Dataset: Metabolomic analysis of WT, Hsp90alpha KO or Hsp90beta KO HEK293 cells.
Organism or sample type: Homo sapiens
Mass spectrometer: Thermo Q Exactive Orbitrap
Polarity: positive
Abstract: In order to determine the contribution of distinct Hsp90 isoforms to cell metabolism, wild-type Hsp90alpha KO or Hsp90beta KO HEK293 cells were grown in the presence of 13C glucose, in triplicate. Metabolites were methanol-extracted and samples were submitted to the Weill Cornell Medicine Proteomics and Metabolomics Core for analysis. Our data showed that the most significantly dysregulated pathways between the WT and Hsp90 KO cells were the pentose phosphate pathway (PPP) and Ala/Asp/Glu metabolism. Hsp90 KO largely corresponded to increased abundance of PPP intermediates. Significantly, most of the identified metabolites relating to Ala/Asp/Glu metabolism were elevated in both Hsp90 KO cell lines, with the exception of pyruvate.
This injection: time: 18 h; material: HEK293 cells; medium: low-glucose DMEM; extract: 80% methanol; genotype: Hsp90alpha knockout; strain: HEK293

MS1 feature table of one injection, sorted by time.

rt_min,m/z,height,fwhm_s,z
1.92,584.355,1.7e5,25,-
1.92,694.421,1.5e5,22,2
1.92,256.190,9.9e4,16,-
1.92,445.232,5.6e4,16,-
1.92,768.551,4.1e4,11,-
1.92,409.161,4.0e4,9,-
1.92,339.220,3.9e4,16,-
1.92,760.460,3.6e4,22,-
1.92,725.556,2.9e4,6,-
1.94,650.395,2.2e5,17,2
1.94,316.211,1.3e5,12,-
1.94,356.265,7.7e4,15,-
1.94,191.164,3.9e4,45,-
1.94,135.080,2.9e4,12,-
1.96,606.369,2.0e5,21,1
1.96,628.381,1.9e5,20,2
1.96,672.408,1.7e5,21,2
1.96,716.434,9.7e4,15,2
1.96,405.209,8.9e4,17,-
1.96,540.831,6.0e4,25,-
1.96,695.424,5.8e4,15,-
1.96,738.948,5.6e4,20,2
1.96,252.159,5.1e4,12,-
1.96,379.247,4.3e4,11,-
1.96,295.210,3.8e4,12,-
1.98,298.222,3.8e5,14,1
1.98,312.237,1.2e5,14,-
1.98,251.185,1.1e5,14,-
1.98,342.249,7.9e4,14,-
1.98,399.245,5.1e4,15,-
1.98,443.272,4.2e4,16,-
2.01,518.317,1.1e5,19,2
2.01,281.195,7.7e4,11,-
2.01,268.211,7.7e4,12,-
2.01,421.258,5.5e4,19,-
2.03,237.169,3.2e5,12,1
2.03,254.196,2.3e5,10,1
2.03,562.342,1.6e5,21,2
2.03,606.870,1.3e5,19,-
2.03,652.410,5.4e4,19,-
2.03,207.159,4.9e4,19,-
2.03,377.232,4.1e4,11,-
2.03,84.057,3.9e4,37,-
2.03,736.431,3.5e4,16,-
2.03,328.232,2.9e4,15,-
2.05,238.143,2.4e5,14,1
2.05,197.165,1.1e5,22,-
2.05,584.857,1.1e5,20,2
2.05,648.379,8.7e4,15,1
2.05,284.206,8.0e4,10,-
2.05,496.303,6.5e4,23,2
2.05,673.411,5.1e4,17,-
2.07,193.143,1.8e5,14,-
2.07,223.154,1.7e5,10,-
2.07,240.180,1.5e5,10,-
2.07,540.330,1.2e5,25,-
2.07,564.358,1.1e5,14,1
2.07,608.384,8.2e4,15,1
2.07,210.170,7.8e4,13,-
2.07,230.211,3.2e4,10,-
2.11,692.405,5.4e4,23,1
2.13,179.128,2.3e5,10,-
2.13,520.332,1.4e5,14,1
2.13,196.154,1.3e5,10,-
2.13,560.327,8.8e4,15,1
2.13,604.353,8.1e4,16,-
2.13,516.301,7.7e4,14,1
2.13,474.290,3.5e4,33,-
2.13,161.117,2.8e4,32,-
2.15,476.306,1.4e5,15,1
2.15,226.143,3.5e4,17,-
2.17,432.279,1.3e5,13,1
2.17,434.338,3.0e4,21,-
2.19,152.107,9.4e4,12,-
2.19,472.275,4.8e4,14,-
2.22,388.253,1.2e5,13,1
2.22,456.279,5.1e4,12,-
2.22,246.152,3.4e4,10,-
2.22,230.248,3.4e4,21,-
2.24,308.206,1.1e5,13,1
2.24,291.180,3.8e4,13,-
2.28,412.253,1.8e5,13,1
2.28,344.227,1.1e5,14,1
2.35,338.217,1.5e5,16,1
2.35,300.201,8.7e4,16,-
2.35,283.175,3.1e4,13,-
2.41,121.974,4.4e4,209,-
2.41,398.238,3.9e4,15,-
2.43,307.175,7.4e4,16,-
2.46,173.080,2.8e4,48,-
2.48,100.039,6.3e4,215,-
2.48,256.175,5.1e4,19,-
2.48,86.024,4.6e4,205,-
2.50,239.148,6.0e4,19,-
2.52,192.159,1.7e5,23,1
2.52,354.212,1.2e5,17,1
2.52,198.862,4.5e4,179,-
2.59,96.922,3.3e4,170,-
2.63,144.048,1.8e5,25,1
2.65,227.175,1.6e5,16,1
2.65,195.123,1.3e5,21,-
2.65,155.118,9.3e4,25,-
2.65,263.149,4.5e4,19,-
2.68,280.175,8.4e4,21,1
2.68,196.865,4.8e4,165,-
2.68,138.906,3.3e4,174,-
2.70,310.185,3.1e5,16,1
2.70,204.105,6.2e4,19,-
2.70,293.159,5.3e4,15,-
2.70,265.111,3.8e4,25,-
2.72,160.076,2.2e5,21,1
2.72,82.945,6.0e4,209,-
2.77,198.052,7.8e4,17,-
2.77,114.088,3.3e4,25,-
2.79,235.097,3.4e4,25,-
2.83,135.101,3.3e4,20,-
2.85,266.159,2.0e5,9,1
2.85,249.133,1.7e5,11,1
2.85,271.115,5.3e4,11,-
2.85,117.091,2.9e4,12,-
2.90,151.096,2.1e5,13,1
2.90,168.123,8.0e4,21,-
2.90,245.186,7.4e4,8,-
2.92,190.089,6.3e4,7,-
2.92,244.190,5.6e4,8,-
2.92,226.180,3.3e4,8,-
2.96,161.071,2.9e4,36,-
3.12,137.065,2.9e4,117,-
3.16,302.110,6.9e4,34,-
3.18,301.106,1.3e5,37,-
3.25,202.180,3.3e5,47,1
3.29,225.881,3.0e4,154,-
3.34,167.093,2.5e5,5,-
3.34,216.061,5.5e4,52,-
3.34,292.046,3.0e4,38,-
3.36,175.034,2.1e5,38,-
3.40,260.185,5.8e4,46,-
3.45,192.944,3.7e4,55,-
3.51,383.149,3.4e4,30,-
3.51,176.074,3.1e4,34,-
3.54,225.122,3.2e4,38,-
3.65,126.066,9.7e4,26,-
3.67,302.196,2.1e5,39,-
3.71,165.925,7.2e4,191,-
3.71,250.093,5.0e4,23,1
3.71,193.108,3.2e4,23,-
3.73,263.096,8.1e4,38,-
3.76,303.199,3.8e4,28,-
3.80,223.884,4.2e4,164,-
3.84,193.097,2.8e4,21,-
3.86,124.076,8.0e4,19,-
3.86,171.078,5.7e4,8,-
3.86,248.086,3.0e4,25,-
3.91,151.061,7.1e4,25,-
3.91,192.063,6.4e4,18,-
3.91,170.071,5.0e4,18,-
3.93,170.088,1.1e5,18,-
3.95,170.075,9.6e4,18,-
3.97,191.138,3.3e4,30,-
4.06,188.128,4.3e4,64,-
4.12,187.096,3.2e4,48,-
4.12,190.053,3.0e4,34,-
4.14,161.018,6.8e4,22,-
4.23,150.055,2.0e5,17,1
4.23,283.122,1.0e5,39,-
4.23,268.152,5.9e4,33,-
4.25,248.175,5.7e4,30,-
4.25,246.156,4.1e4,35,-
4.25,246.159,3.5e4,38,-
4.25,192.069,3.3e4,18,-
4.34,77.070,5.2e4,22,-
4.36,162.058,3.8e4,22,-
4.38,206.117,4.0e4,25,-
4.38,414.224,3.9e4,30,-
4.41,283.103,4.3e4,25,-
4.43,244.154,9.1e4,34,-
4.43,305.085,4.2e4,17,-
4.45,198.010,6.1e4,232,-
4.49,214.942,4.7e4,194,-
4.49,180.102,4.3e4,32,-
4.60,240.102,1.4e5,28,-
4.65,216.939,3.1e4,113,-
4.74,150.112,9.1e4,9,-
4.76,123.092,6.1e4,9,-
4.76,239.106,3.2e4,24,-
4.82,203.139,3.1e4,21,-
4.87,254.136,1.0e5,26,-
4.87,273.059,3.5e4,21,-
4.89,236.167,1.4e5,27,-
4.89,251.077,8.2e4,24,-
4.89,321.010,4.9e4,25,-
4.89,85.028,3.3e4,29,-
4.91,173.081,3.0e4,33,-
4.93,232.142,7.8e4,29,-
4.93,233.151,4.1e4,24,-
4.93,232.170,3.1e4,31,-
4.95,177.122,3.7e4,18,-
4.98,236.032,2.7e5,21,1
4.98,293.991,5.9e4,24,-
5.00,174.055,4.9e4,20,-
5.00,174.112,4.5e4,30,-
5.02,186.112,4.9e4,101,-
5.02,257.113,4.3e4,21,-
5.22,107.967,1.3e5,212,-
5.22,148.993,8.1e4,218,-
5.22,229.154,7.3e4,24,-
5.22,319.054,2.8e4,40,-
5.33,114.061,4.6e4,12,-
5.39,114.061,8.9e4,12,-
5.39,221.025,5.0e4,15,-
5.43,152.022,1.9e5,17,-
5.43,293.074,5.5e4,17,-
5.46,249.107,3.8e5,12,1
5.46,115.063,2.4e5,13,-
5.46,177.075,2.3e5,18,1
5.46,172.119,2.3e5,15,1
5.46,228.122,4.3e4,13,-
5.46,148.043,3.5e4,17,-
5.48,271.092,9.8e4,18,1
5.48,194.006,7.3e4,14,-
5.48,158.030,6.4e4,17,-
5.48,86.071,5.8e4,17,-
5.50,253.060,7.0e4,15,-
5.50,114.072,6.6e4,13,-
5.52,166.072,1.9e5,24,1
5.52,85.028,5.0e4,8,-
5.52,196.004,3.1e4,15,-
5.54,162.058,9.1e4,15,-
5.54,192.102,4.3e4,27,-
5.56,197.128,6.0e4,16,-
5.56,162.112,3.6e4,19,-
5.58,326.207,4.9e4,40,-
5.58,110.060,3.0e4,225,-
5.60,105.042,3.1e5,104,-
5.60,83.415,2.9e4,8,-
5.63,267.108,3.2e5,18,1
5.63,247.004,6.9e4,56,-
5.63,238.987,5.9e4,53,-
5.63,181.047,5.1e4,19,-
5.63,168.946,5.0e4,50,-
5.63,218.162,4.1e4,27,-
5.63,218.112,3.8e4,20,-
5.63,263.031,3.3e4,11,-
5.63,223.009,3.3e4,79,-
5.65,128.953,4.0e5,41,-
5.65,218.174,7.2e4,9,-
5.65,304.008,5.5e4,19,-
5.65,302.974,3.0e4,32,-
5.67,219.136,3.3e5,18,-
5.67,85.028,2.3e5,9,-
5.67,179.994,5.3e4,77,-
5.67,255.037,4.5e4,16,-
5.67,238.937,4.2e4,19,-
5.67,289.090,3.7e4,15,-
5.69,435.270,1.1e5,10,1
5.69,199.039,5.9e4,76,-
5.69,144.927,5.4e4,55,-
5.69,197.960,3.3e4,50,-
5.71,159.065,2.4e5,18,1
5.71,127.612,4.1e4,13,-
5.71,127.168,3.0e4,11,-
5.73,85.028,1.8e5,9,-
5.73,164.930,5.3e4,51,-
5.73,220.971,4.6e4,56,-
5.73,127.166,3.2e4,13,-
5.73,127.611,3.2e4,9,-
5.75,80.049,3.2e5,18,-
5.75,206.027,8.5e4,59,-
5.75,256.094,4.5e4,20,-
5.75,216.171,3.7e4,8,-
5.77,88.076,3.1e5,22,-
5.77,212.043,4.7e4,95,-
5.77,180.978,3.6e4,56,-
5.79,215.139,7.1e4,18,-
5.81,189.123,1.2e5,22,-
5.81,241.154,7.7e4,28,-
5.84,216.072,6.0e4,14,-
5.84,291.056,4.5e4,18,-
5.84,127.614,3.5e4,14,-
5.84,207.088,2.8e4,32,-
5.86,189.073,1.5e5,15,-
5.86,269.074,4.6e4,17,-
5.88,146.117,1.2e5,20,-
5.88,229.154,1.1e5,19,-
5.88,175.045,7.0e4,17,-
5.88,191.022,4.7e4,15,-
5.88,129.066,3.4e4,45,-
5.88,235.059,3.1e4,12,-
5.88,229.987,2.9e4,17,-
5.90,232.049,1.6e5,17,-
5.90,327.033,9.0e4,14,-
5.90,285.082,5.0e4,19,-
5.92,184.108,4.1e4,19,-
5.92,402.212,4.0e4,14,-
5.92,213.004,3.5e4,19,-
5.92,127.123,3.1e4,21,-
5.94,76.039,6.4e4,79,-
5.94,386.087,5.3e4,14,-
5.98,223.107,3.4e4,16,-
6.01,225.090,2.8e4,13,-
6.05,137.046,1.6e5,20,1
6.07,200.176,2.2e5,17,1
6.07,139.098,1.7e5,20,1
6.09,159.028,3.6e4,16,-
6.09,233.948,3.4e4,16,-
6.11,180.102,9.1e4,18,-
6.11,236.022,5.8e4,10,-
6.11,217.016,5.2e4,16,-
6.11,181.039,2.9e4,14,-
6.14,184.057,1.0e5,18,1
6.14,203.062,6.6e4,12,-
6.14,225.083,5.5e4,18,-
6.14,225.033,4.0e4,14,-
6.14,244.035,3.3e4,16,-
6.14,257.992,3.0e4,14,-
6.14,244.089,3.0e4,13,-
6.16,200.034,2.4e5,16,1
6.16,241.060,1.7e5,17,1
6.16,241.010,4.6e4,16,-
6.16,219.040,4.2e4,12,-
6.16,260.066,3.2e4,12,-
6.16,220.044,3.1e4,12,-
6.22,470.213,9.9e4,18,1
6.22,100.039,3.9e4,52,-
6.22,492.195,3.7e4,27,-
6.22,86.024,3.4e4,36,-
6.25,128.953,3.7e5,26,-
6.25,262.981,1.1e5,59,-
6.29,222.005,2.7e5,75,-
6.31,146.019,5.4e4,56,-
6.33,112.050,1.9e5,20,-
6.33,228.097,9.6e4,19,-
6.33,352.061,3.3e4,8,-
6.35,286.036,9.3e4,20,-
6.35,311.085,6.7e4,13,-
6.35,200.128,5.3e4,37,-
6.35,292.053,5.0e4,10,-
6.35,368.039,5.0e4,10,-
6.35,250.042,4.2e4,10,-
6.35,233.114,3.4e4,18,-
6.35,303.018,2.9e4,9,-
6.37,144.102,3.0e5,25,1
6.37,250.079,9.9e4,14,-
6.37,268.008,8.2e4,29,-
6.37,330.037,4.8e4,11,-
6.37,476.071,3.3e4,8,-
6.37,255.096,3.0e4,11,-
6.40,149.060,2.4e5,6,-
6.40,292.109,1.3e5,12,-
6.40,327.062,8.9e4,19,-
6.40,238.012,5.8e4,12,-
6.40,226.024,5.3e4,17,-
6.40,208.001,4.8e4,15,-
6.40,473.096,4.0e4,9,-
6.42,150.077,1.5e5,14,-
6.42,103.054,9.0e4,5,-
6.42,241.022,7.5e4,14,-
6.42,77.038,5.6e4,7,-
6.42,183.061,3.8e4,36,-
6.42,207.080,2.9e4,7,-
6.44,80.049,3.5e5,5,-
6.44,289.103,1.5e5,17,1
6.44,189.123,1.5e5,18,-
6.44,155.696,4.6e4,9,-
6.44,270.058,3.3e4,16,-
6.44,400.084,3.3e4,7,-
6.44,451.113,2.9e4,5,-
6.46,260.160,7.0e4,11,-
6.46,172.169,4.5e4,19,-
6.46,256.096,3.9e4,15,-
6.46,329.159,3.8e4,19,-
6.46,443.662,3.3e4,9,-
6.46,183.974,3.1e4,56,-
6.46,749.238,3.0e4,12,-
6.46,282.142,3.0e4,7,-
6.46,323.053,2.8e4,9,-
6.46,79.054,2.8e4,7,-
6.48,149.060,3.7e5,5,1
6.48,131.049,3.4e5,13,1
6.48,391.093,3.2e5,17,1
6.48,556.172,2.1e5,12,1
6.48,144.081,2.1e5,13,1
6.48,175.119,1.8e5,28,-
6.48,305.080,1.3e5,16,-
6.48,103.054,1.3e5,5,-
6.48,204.042,7.4e4,9,-
6.48,243.170,7.3e4,12,-
6.48,107.049,6.2e4,12,-
6.48,192.069,6.1e4,15,-
6.48,261.121,5.4e4,12,-
6.48,148.075,5.0e4,14,-
6.48,699.269,4.7e4,9,-
6.48,248.076,4.5e4,11,-
6.48,274.139,3.6e4,12,-
6.48,193.095,3.6e4,9,-
6.48,743.223,3.6e4,7,-
6.48,268.126,2.9e4,12,-
6.50,410.138,3.9e5,12,1
6.50,188.068,3.3e5,11,-
6.50,167.083,3.2e5,13,-
